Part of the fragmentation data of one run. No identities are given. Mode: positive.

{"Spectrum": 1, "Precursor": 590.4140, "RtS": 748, "data": [[138.092,41],[278.173,100],[301.070,25],[318.892,50],[382.306,24],[389.345,22],[411.314,25],[419.911,35],[531.427,27],[590.418,60]]}

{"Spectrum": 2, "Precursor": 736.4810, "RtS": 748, "data": [[281.075,6],[356.237,6],[372.999,7],[375.284,9],[389.308,5],[403.883,5],[522.307,27],[587.176,7],[681.435,5],[736.488,100]]}

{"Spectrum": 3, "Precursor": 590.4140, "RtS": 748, "data": [[171.121,25],[281.220,32],[301.217,16],[305.178,16],[366.246,27],[403.049,23],[408.422,28],[475.272,16],[555.382,17],[590.413,100]]}

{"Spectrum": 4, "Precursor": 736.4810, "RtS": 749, "data": [[283.277,8],[324.256,16],[397.206,13],[494.323,9],[654.459,10],[667.822,19],[668.622,8],[714.110,9],[725.441,9],[736.489,100]]}

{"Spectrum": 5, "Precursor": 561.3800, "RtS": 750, "data": [[153.030,69],[181.045,53],[205.086,58],[215.148,73],[219.072,64],[283.131,58],[307.196,67],[351.166,82],[418.248,60],[439.813,100]]}

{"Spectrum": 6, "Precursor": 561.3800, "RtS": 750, "data": [[81.034,52],[135.120,45],[217.156,57],[228.139,61],[252.178,50],[371.326,45],[388.213,100],[429.887,45],[516.339,48],[520.392,52]]}

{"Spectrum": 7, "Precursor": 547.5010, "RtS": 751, "data": [[209.087,4],[210.187,100],[227.217,20],[238.191,3],[286.306,5],[417.207,4],[426.308,5],[497.852,4],[512.503,4],[530.500,12]]}

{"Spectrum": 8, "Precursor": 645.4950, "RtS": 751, "data": [[257.069,13],[292.173,15],[308.175,9],[322.293,9],[429.151,9],[435.081,15],[492.155,10],[605.217,12],[629.377,14],[645.500,100]]}

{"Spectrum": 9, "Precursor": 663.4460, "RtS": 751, "data": [[83.058,38],[105.072,28],[238.148,47],[289.160,33],[378.012,27],[405.162,37],[549.371,27],[581.107,47],[605.360,100],[645.360,26]]}

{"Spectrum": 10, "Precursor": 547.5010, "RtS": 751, "data": [[210.187,100],[227.199,10],[227.219,12],[228.219,7],[305.144,6],[349.186,13],[350.160,9],[367.826,10],[369.205,12],[502.404,10]]}

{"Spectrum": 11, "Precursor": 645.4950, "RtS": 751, "data": [[109.103,91],[127.164,100],[133.099,50],[159.139,61],[295.073,52],[308.171,98],[561.712,57],[577.153,52],[590.772,50],[604.631,98]]}

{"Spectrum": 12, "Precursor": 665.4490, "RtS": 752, "data": [[243.212,5],[251.882,5],[271.154,6],[315.172,8],[470.272,8],[527.066,8],[550.511,6],[620.310,6],[653.807,7],[665.453,100]]}

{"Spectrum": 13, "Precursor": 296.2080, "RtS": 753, "data": [[67.059,60],[95.088,100],[100.076,71],[129.074,57],[157.108,69],[224.148,95],[226.156,64],[235.145,90],[240.159,62],[241.122,81]]}

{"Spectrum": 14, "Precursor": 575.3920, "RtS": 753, "data": [[67.052,59],[227.038,89],[250.071,46],[263.104,52],[342.241,54],[357.156,48],[459.353,61],[501.199,65],[529.070,57],[557.372,100]]}

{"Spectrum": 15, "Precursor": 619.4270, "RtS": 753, "data": [[105.069,50],[159.114,76],[160.956,48],[163.146,52],[189.044,50],[551.339,57],[562.179,60],[573.319,79],[585.415,69],[601.258,100]]}

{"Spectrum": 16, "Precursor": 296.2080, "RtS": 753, "data": [[67.059,93],[69.068,73],[104.064,80],[165.053,73],[212.140,80],[212.156,82],[221.101,89],[222.093,91],[237.125,100],[256.260,60]]}

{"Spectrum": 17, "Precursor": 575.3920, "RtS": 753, "data": [[111.051,41],[225.165,47],[233.099,37],[250.193,51],[299.164,43],[307.126,37],[314.999,36],[389.305,40],[474.335,74],[517.383,100]]}

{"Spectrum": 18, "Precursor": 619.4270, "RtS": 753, "data": [[140.964,58],[212.077,58],[233.797,72],[264.048,79],[329.253,63],[334.049,63],[383.240,100],[427.295,65],[490.010,100],[538.738,58]]}

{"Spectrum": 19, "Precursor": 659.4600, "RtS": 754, "data": [[91.048,7],[95.091,9],[213.130,8],[407.668,11],[433.258,8],[497.176,9],[555.304,7],[575.865,10],[621.280,10],[659.458,100]]}

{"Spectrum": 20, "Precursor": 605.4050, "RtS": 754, "data": [[213.002,18],[235.127,20],[253.111,18],[301.816,24],[304.914,20],[317.234,21],[341.007,20],[429.255,20],[561.420,19],[605.397,100]]}

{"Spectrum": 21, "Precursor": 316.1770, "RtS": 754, "data": [[62.981,33],[82.076,43],[116.057,59],[129.071,38],[159.072,52],[218.104,100],[221.201,75],[270.141,52],[280.210,62],[302.214,45]]}

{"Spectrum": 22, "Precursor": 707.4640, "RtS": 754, "data": [[221.151,4],[319.194,3],[456.378,3],[463.244,2],[594.089,4],[617.507,2],[664.865,3],[666.410,16],[678.361,5],[707.474,100]]}

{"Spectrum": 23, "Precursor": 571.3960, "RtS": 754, "data": [[133.089,100],[165.089,22],[323.154,22],[335.034,23],[373.188,57],[411.323,40],[479.889,36],[483.906,28],[503.888,24],[527.365,33]]}

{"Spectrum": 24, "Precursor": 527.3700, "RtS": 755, "data": [[133.081,20],[189.165,24],[267.162,21],[267.213,20],[309.109,26],[350.396,18],[419.471,19],[468.353,17],[487.104,31],[527.375,100]]}

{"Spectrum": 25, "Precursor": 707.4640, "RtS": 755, "data": [[140.959,3],[327.237,5],[395.166,3],[405.317,3],[444.908,3],[533.386,3],[577.941,3],[587.424,5],[663.471,3],[707.471,100]]}

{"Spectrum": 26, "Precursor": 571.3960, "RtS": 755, "data": [[181.088,54],[194.118,64],[256.224,62],[302.159,82],[315.919,54],[371.237,90],[442.231,100],[458.810,56],[463.365,54],[494.149,56]]}

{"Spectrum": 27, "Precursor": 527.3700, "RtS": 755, "data": [[89.065,39],[153.082,34],[217.050,58],[249.149,37],[328.207,41],[372.816,100],[379.827,44],[405.163,38],[446.805,59],[449.201,55]]}

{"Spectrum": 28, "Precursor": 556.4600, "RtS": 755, "data": [[243.105,74],[279.091,100],[325.312,55],[349.261,61],[357.285,53],[358.262,61],[359.289,55],[371.750,82],[409.269,71],[435.261,61]]}

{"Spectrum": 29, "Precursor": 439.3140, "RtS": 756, "data": [[117.027,34],[139.115,45],[178.124,35],[207.030,34],[211.137,37],[221.135,56],[293.985,58],[303.121,60],[328.222,34],[399.263,100]]}

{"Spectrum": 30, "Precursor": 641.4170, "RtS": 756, "data": [[201.036,79],[282.967,68],[297.056,87],[309.064,71],[355.200,68],[465.257,76],[488.776,100],[556.236,68],[579.383,95],[584.391,100]]}

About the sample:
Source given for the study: cover crops
Preparation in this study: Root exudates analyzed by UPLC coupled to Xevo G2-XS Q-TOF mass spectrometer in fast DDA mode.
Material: root exudate
Data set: CoverCrop RootExudates LCMS/MS DDA
